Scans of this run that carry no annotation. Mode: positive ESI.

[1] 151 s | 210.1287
191.0888   26, 192.0988   100, 193.0915   52

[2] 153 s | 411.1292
254.1717   5, 329.1554   7, 330.0302   5, 351.0471   17, 352.0875   17, 353.0659   100, 370.0370   6, 392.4277   7, 393.2410   15, 394.1764   5

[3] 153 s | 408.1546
128.9535   10, 164.9196   5, 165.0314   7, 195.0415   72, 210.0501   6, 254.0927   21, 255.0964   5, 268.8923   7, 321.0495   100, 326.0281   4

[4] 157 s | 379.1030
267.3043   5, 272.1919   6, 287.3596   25, 319.2977   16, 321.2048   100, 333.2008   5, 347.2044   19, 361.2356   51, 361.9641   7, 370.7857   16

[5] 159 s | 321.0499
165.0446   5, 195.0595   100, 277.1417   32, 288.9857   7, 303.2005   12

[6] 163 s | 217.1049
105.1067   16, 115.0923   18, 132.0927   13, 138.0277   11, 158.1084   11, 173.2156   18, 175.2187   22, 189.1225   11, 198.2488   17, 199.1981   100

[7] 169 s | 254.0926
129.0442   5, 132.1475   7, 195.0767   12, 216.0997   19, 222.2220   10, 236.2013   100, 237.2253   19

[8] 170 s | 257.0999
131.1448   13, 159.0170   100, 170.1588   5, 173.2119   5, 214.2543   4, 225.2694   4, 239.2485   33, 240.2888   9

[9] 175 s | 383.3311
175.1704   7, 213.1801   8, 285.3165   7, 301.0123   9, 323.2126   9, 325.2759   16, 351.0719   9, 365.2992   100, 366.2844   8, 383.3283   94

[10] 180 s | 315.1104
85.0988   10, 153.1985   8, 255.2357   100, 256.2300   25, 257.2654   13, 260.9043   4, 283.1772   66, 287.2226   6, 297.2228   57, 298.2195   7

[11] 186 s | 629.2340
331.0993   100, 332.1345   8, 343.0882   42, 569.1514   6, 571.1929   4

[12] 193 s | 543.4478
128.9535   71, 184.1693   11, 209.2011   12, 210.1853   85, 226.1796   10, 227.2117   100, 418.3334   9, 435.3580   32, 436.3397   19, 453.3683   48

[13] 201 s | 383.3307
157.1017   7, 163.0873   10, 175.0406   11, 301.1902   7, 323.0906   20, 325.0978   10, 339.1652   8, 347.3184   8, 365.2860   100, 366.1887   9

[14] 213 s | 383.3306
173.1935   7, 175.1333   9, 243.1774   7, 247.1185   15, 301.1027   8, 323.0238   12, 325.2633   10, 351.2017   6, 365.3286   100, 366.3953   9

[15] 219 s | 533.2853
368.9669   28, 443.1791   34, 451.1074   19, 469.1661   100, 473.1237   24, 475.1644   18, 501.1761   96, 514.7902   41, 515.4606   57, 516.3040   39

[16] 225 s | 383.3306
157.1756   9, 163.1875   8, 219.2245   7, 247.2977   7, 323.0588   10, 325.1494   10, 327.3192   8, 347.2939   8, 365.2555   100, 366.2473   10

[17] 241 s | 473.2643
391.1374   25, 413.1710   16, 415.1203   28, 417.2439   34, 427.3558   18, 429.2460   11, 437.3609   68, 454.3923   12, 455.3858   100, 473.2646   22

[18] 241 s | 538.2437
104.1067   36, 184.0732   100, 424.1276   6, 480.1908   16, 520.3388   12

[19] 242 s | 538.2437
184.0356   12, 453.0360   4, 478.2062   5, 480.1260   100, 520.2971   72, 521.1334   8

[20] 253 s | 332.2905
96.9710   44, 118.9770   47, 128.9534   100, 213.2237   50, 274.9117   65, 278.0690   60, 284.7811   47, 310.7609   49

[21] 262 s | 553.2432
465.2241   20, 466.2410   21, 495.1960   100

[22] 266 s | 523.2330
335.2607   4, 440.9875   6, 463.3154   24, 465.2226   100, 479.3136   5, 491.4633   7, 504.7183   12, 505.4100   9, 514.5362   4

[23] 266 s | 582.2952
195.0416   36, 313.1200   6, 369.1824   15, 439.1277   78, 495.1904   100

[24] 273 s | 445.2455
331.3275   10, 333.2886   17, 363.0313   46, 384.9315   12, 387.2961   16, 399.3194   9, 409.4102   37, 427.3111   100, 428.4367   20, 429.2326   57

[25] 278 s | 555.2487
469.9358   5, 473.0533   7, 495.2054   19, 496.2441   64, 497.2085   100, 519.2290   4, 537.3647   17

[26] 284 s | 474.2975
331.1306   100, 387.1930   54

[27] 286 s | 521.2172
264.1950   24, 279.2027   7, 347.3429   16, 409.1585   6, 439.0746   6, 461.1374   11, 463.3300   7, 485.2890   8, 502.5023   100, 503.4209   62

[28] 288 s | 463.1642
253.1214   12, 274.9623   58, 313.1658   9, 351.1262   30, 403.1316   17, 406.2522   7, 407.1366   100, 427.2815   9, 444.3549   11, 445.3195   35

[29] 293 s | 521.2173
264.2298   37, 279.2844   7, 280.2729   8, 347.1989   26, 461.0529   7, 463.2035   10, 485.4401   11, 502.4817   100, 503.4317   77, 504.4441   7

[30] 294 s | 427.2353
269.3238   28, 287.1501   14, 315.2223   8, 324.8571   9, 345.0450   50, 367.2707   10, 369.1187   29, 381.4156   8, 391.4275   10, 409.1662   100

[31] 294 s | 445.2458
128.9536   51, 204.9399   100, 220.9699   26, 231.9378   15, 280.9232   22, 341.0213   19, 360.9131   26, 362.9280   70, 427.3209   49, 432.1112   16

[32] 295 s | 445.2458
361.0019   11, 362.8994   37, 385.0732   34, 387.0774   19, 389.1925   9, 409.2278   29, 427.2300   100, 428.1811   15, 429.1124   48, 436.8726   11

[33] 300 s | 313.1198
83.0412   54, 175.0331   16, 227.2097   9, 239.2102   10, 257.1382   100, 267.2806   8, 271.2705   14, 277.0887   10, 295.2781   35, 296.2530   7

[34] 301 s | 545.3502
101.9807   34, 128.9538   100, 177.7921   33, 237.0660   36, 371.1626   87, 377.1976   75, 391.3269   59, 395.1879   48, 436.8975   50, 487.1337   44

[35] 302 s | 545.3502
391.3933   53, 423.3917   100, 437.3838   15, 455.4749   15, 462.8536   14, 485.0871   43, 487.2953   20, 501.0660   16, 513.5317   16, 527.3275   40

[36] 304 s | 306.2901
125.1473   23, 207.2360   21, 220.9178   100, 236.1355   24, 246.1078   17, 247.0154   24, 260.1687   32, 265.1008   11, 288.1952   68, 289.2180   46

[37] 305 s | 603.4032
95.0849   41, 128.9536   52, 133.0856   47, 155.0100   54, 230.0127   36, 241.9900   42, 269.2283   59, 287.2365   86, 545.3145   69, 547.1198   100

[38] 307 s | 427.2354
269.1947   73, 315.2985   38, 334.3500   67, 343.2523   17, 344.9964   86, 367.1875   32, 368.9532   58, 391.2726   21, 409.2221   100, 410.3624   30

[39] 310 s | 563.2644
478.2291   10, 480.8789   9, 503.1085   27, 505.2467   27, 506.3963   10, 507.2671   100, 518.9550   12, 527.3589   10, 544.5306   30, 545.4872   33

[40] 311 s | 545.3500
391.4045   16, 423.2980   100, 455.4438   21, 460.8621   20, 485.1820   20, 486.9579   14, 489.0965   18, 513.4453   14, 526.7830   14, 527.4545   39

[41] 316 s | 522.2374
279.2067   33, 280.2216   22, 347.3374   100, 348.2834   79, 449.1252   24, 467.3336   14, 486.4872   28, 503.4619   95, 504.4467   52, 505.3024   16

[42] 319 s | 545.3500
270.9474   22, 423.4282   26, 460.7902   19, 485.1668   56, 487.1892   41, 489.2038   21, 509.4498   21, 513.4241   50, 527.3254   100, 528.4042   20

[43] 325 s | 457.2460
372.1043   23, 375.0861   10, 397.1372   28, 398.4135   12, 399.2827   33, 411.4411   8, 413.3171   14, 415.2399   8, 421.2437   21, 439.2965   100

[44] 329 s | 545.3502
460.3026   15, 460.9734   21, 478.4003   17, 485.1635   34, 487.1103   25, 489.0386   19, 501.2836   21, 502.9820   17, 527.5239   70, 545.3447   100

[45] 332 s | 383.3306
161.1467   8, 163.0701   10, 225.2695   6, 239.2793   7, 253.2755   8, 255.2346   8, 257.2474   7, 323.1978   15, 325.2497   12, 365.2942   100

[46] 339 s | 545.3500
184.1726   12, 446.3483   21, 460.7461   35, 463.1458   27, 485.1977   27, 487.2281   36, 500.5344   11, 501.2442   16, 509.5919   13, 527.4214   100

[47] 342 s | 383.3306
247.2598   12, 271.1915   9, 285.2747   7, 323.2191   9, 324.1164   7, 327.2506   10, 339.1123   7, 347.3170   7, 365.3574   100, 366.3674   11

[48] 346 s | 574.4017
128.9529   9, 272.8545   5, 357.1407   7, 363.0018   5, 375.1716   100, 380.8348   6, 410.8526   8, 431.2348   83, 487.2964   16, 529.6970   6

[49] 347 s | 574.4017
431.2260   23, 487.2293   100, 514.1474   9, 515.1967   16, 516.3055   9, 517.2734   8, 520.4430   14, 542.3666   13, 556.5388   25, 557.4736   15

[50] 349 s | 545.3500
183.9939   20, 327.1665   15, 416.1883   18, 446.2683   24, 459.9443   32, 485.2591   73, 487.2227   38, 500.9674   18, 527.5048   100, 528.2039   17

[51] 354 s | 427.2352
129.0447   15, 269.2450   52, 313.3671   16, 315.2285   29, 345.1251   88, 367.2079   33, 368.8033   32, 391.4050   15, 409.2212   100, 410.3132   24

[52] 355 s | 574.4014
419.3148   10, 420.3023   26, 431.2438   7, 451.3022   44, 452.3295   100, 484.3376   6, 487.1827   28, 542.3809   5, 556.5293   6

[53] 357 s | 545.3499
357.3658   18, 382.9429   19, 457.2884   34, 460.9623   22, 463.0209   34, 485.1402   36, 487.5404   30, 501.4022   20, 503.2992   23, 527.4697   100

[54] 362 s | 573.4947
121.1014   4, 128.9541   6, 203.0373   4, 210.1837   6, 227.2113   5, 250.7953   4, 402.3344   11, 419.3625   100, 451.3886   14, 491.2942   5

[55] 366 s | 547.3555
487.2924   70, 488.3625   33, 489.2556   21, 504.2784   11, 511.5060   16, 515.4157   11, 528.5923   27, 529.5278   100, 530.3401   56, 538.5616   17

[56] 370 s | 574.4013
358.8997   4, 375.1719   100, 431.2347   80, 487.2946   20, 514.2899   4, 574.3944   5

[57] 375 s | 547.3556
262.2363   9, 486.2040   13, 487.3254   31, 488.2598   15, 489.0991   8, 490.4086   26, 511.1046   14, 528.7466   28, 529.5280   100, 530.4762   41

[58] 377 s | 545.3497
184.1077   38, 415.1854   29, 460.5124   21, 478.9756   32, 484.1815   27, 485.2036   34, 487.3615   38, 513.4279   24, 527.3253   100, 528.4989   35

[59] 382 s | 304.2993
193.2493   15, 240.1360   42, 244.1044   25, 245.1603   31, 258.2993   18, 264.1416   13, 276.1439   26, 286.2412   41, 287.2106   100, 294.8264   16

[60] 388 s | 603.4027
521.2520   5, 545.3779   100, 585.2404   11

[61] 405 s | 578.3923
265.2127   4, 520.3309   100, 523.1157   9, 559.4041   19, 560.3993   32, 561.3174   12, 569.4975   5

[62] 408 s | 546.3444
104.1069   42, 105.1103   12, 167.9801   4, 184.0734   100, 185.0771   37, 186.0779   23, 485.2054   5, 528.3352   9, 546.3464   18

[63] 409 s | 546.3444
184.0119   24, 185.0262   9, 186.0301   5, 527.3419   41, 528.3109   100, 529.3339   6

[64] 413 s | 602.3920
104.1068   100, 133.0854   5, 137.8251   5, 152.8106   5, 218.8534   5, 266.0650   8, 288.1668   5, 483.2490   45, 486.2850   13, 542.3217   12

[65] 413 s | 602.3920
417.2376   4, 448.3409   6, 480.3619   19, 542.2524   46, 543.2657   5, 544.2722   100, 584.4585   5, 585.4691   10

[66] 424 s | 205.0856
205.0638   8, 205.0943   18, 205.1223   33, 205.1328   32, 205.1584   100, 205.1949   38

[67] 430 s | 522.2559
104.1067   7, 167.9798   22, 184.0732   14, 185.0771   5, 461.2037   100, 479.2150   5, 522.2568   67

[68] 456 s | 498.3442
104.0698   8, 184.0194   28, 185.0309   12, 186.0207   6, 478.3743   5, 479.3158   64, 480.2822   100

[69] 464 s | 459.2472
146.9390   72, 313.2848   100, 314.3239   6, 335.3441   11, 415.2098   43, 416.2738   5, 431.3934   5, 441.5146   20

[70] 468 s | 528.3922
104.1067   38, 184.0731   100, 300.9651   5, 334.0216   5, 359.0848   5, 361.7219   5, 366.7330   5, 436.3308   5, 510.3873   7, 528.3967   36

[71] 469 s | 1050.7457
104.1068   58, 184.0733   100, 504.3447   10, 511.3887   10, 522.3553   58, 529.3992   59

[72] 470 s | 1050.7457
504.3271   17, 511.3484   16, 522.3054   100, 528.4838   4, 529.3521   99, 536.4038   7, 543.3054   7, 625.4024   33, 632.4822   35

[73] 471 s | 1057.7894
511.3198   17, 528.6818   6, 529.3324   100, 543.3391   6, 632.4537   34

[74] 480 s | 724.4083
242.9607   4, 393.0836   6, 469.0870   5, 525.1761   28, 526.1624   7, 581.2416   100, 637.3037   33

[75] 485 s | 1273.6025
393.0858   10, 427.0698   5, 525.1749   23, 526.1655   7, 526.2487   5, 547.2407   5, 581.2415   100, 637.3004   21, 643.3231   5, 908.1457   6

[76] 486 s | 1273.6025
525.2038   17, 581.2561   40, 637.3116   100

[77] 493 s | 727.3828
313.1203   8, 369.1821   40, 370.1858   7, 557.2060   22, 558.2090   5, 613.2688   83, 614.2718   26, 669.3309   100, 670.3354   37, 727.3821   5

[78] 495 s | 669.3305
181.0262   17, 245.0937   8, 283.1095   12, 313.1202   30, 369.1825   100, 557.2065   54, 613.2694   100, 669.3318   47

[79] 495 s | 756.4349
313.1201   9, 369.1823   53, 557.2067   27, 613.2693   98, 669.3317   100

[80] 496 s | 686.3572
129.0180   5, 226.0622   10, 230.0945   26, 241.0619   15, 245.0937   28, 386.2091   100, 401.2082   69, 509.1350   6, 613.2755   8, 669.3336   11

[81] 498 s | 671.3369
181.0262   20, 313.1203   20, 369.1827   51, 370.1863   77, 371.1888   45, 558.2102   35, 559.2129   46, 614.2723   56, 615.2757   100, 671.3367   57

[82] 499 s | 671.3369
369.2150   5, 370.2263   7, 371.1985   4, 558.2643   6, 559.2654   6, 613.4788   11, 614.4281   86, 615.3087   100

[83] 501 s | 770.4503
667.1918   12, 669.3472   100, 685.3544   4, 711.3835   5, 712.5488   4

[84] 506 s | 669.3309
181.0263   16, 245.0939   7, 283.1096   11, 313.1204   30, 369.1828   100, 557.2069   55, 613.2698   98, 669.3323   47

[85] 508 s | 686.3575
571.4694   10, 583.2227   16, 601.0623   19, 604.5248   16, 605.3157   10, 626.7104   10, 627.3936   30, 628.3842   15, 668.5058   18, 669.4576   100

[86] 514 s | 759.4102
241.0627   10, 245.0937   18, 401.2086   100, 701.3580   12

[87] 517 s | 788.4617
189.0311   5, 241.0625   12, 245.0937   18, 401.2086   100, 701.3582   10

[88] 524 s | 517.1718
237.1351   29, 295.1972   16, 303.2597   15, 321.2213   11, 401.2712   10, 457.1941   22, 467.3526   31, 481.3956   17, 485.3667   21, 499.4000   100

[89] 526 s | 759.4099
241.0632   8, 245.0933   19, 401.2085   100, 701.3571   14

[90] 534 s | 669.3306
181.0262   19, 245.0938   7, 283.1095   12, 313.1202   33, 369.1825   100, 557.2064   57, 613.2694   94, 669.3319   41

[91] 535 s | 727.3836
422.1486   7, 547.3824   6, 611.6302   7, 623.2177   8, 624.3375   31, 645.6158   31, 669.3617   100, 681.7059   7, 682.3921   7, 708.9783   7

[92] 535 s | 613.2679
181.0262   7, 189.0314   5, 227.0469   6, 245.0938   9, 283.1096   13, 313.1201   100, 369.1826   29, 501.1441   8, 557.2065   83, 613.2693   37

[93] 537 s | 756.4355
181.0259   4, 283.1095   7, 313.1201   18, 369.1823   53, 557.2062   45, 613.2693   100, 669.3316   62

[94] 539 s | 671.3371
181.0261   16, 314.1231   16, 369.1824   39, 370.1860   59, 371.1885   46, 558.2095   27, 559.2124   44, 614.2715   36, 615.2751   100, 671.3367   57

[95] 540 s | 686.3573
93.0432   17, 106.8637   12, 128.9536   100, 343.2218   73, 381.2019   31, 456.1712   16, 459.6794   15, 547.0072   16, 557.1895   31, 593.1451   14

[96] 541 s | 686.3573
546.4015   23, 596.4855   55, 601.3709   54, 604.4740   22, 605.3113   26, 627.3445   32, 628.5426   61, 667.7740   26, 668.6719   47, 669.5662   100

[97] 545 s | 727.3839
448.2528   9, 471.3266   7, 523.2858   10, 607.4062   9, 611.2704   9, 642.5324   18, 644.3089   20, 645.3343   64, 669.3806   100, 709.7061   9

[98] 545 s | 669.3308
181.0259   19, 195.0416   4, 245.0936   8, 283.1093   12, 313.1199   31, 369.1823   100, 557.2062   58, 613.2692   92, 669.3308   39

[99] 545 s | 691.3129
184.0733   30, 185.0769   2, 691.3126   100

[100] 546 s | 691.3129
184.0455   100, 185.0328   11, 546.4425   35, 605.7286   7, 606.4641   15, 609.2816   13, 631.4789   9, 633.3645   10, 635.2549   5, 673.3355   13

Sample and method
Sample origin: Homo sapiens
Acquired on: LTQ Velos ETD
Run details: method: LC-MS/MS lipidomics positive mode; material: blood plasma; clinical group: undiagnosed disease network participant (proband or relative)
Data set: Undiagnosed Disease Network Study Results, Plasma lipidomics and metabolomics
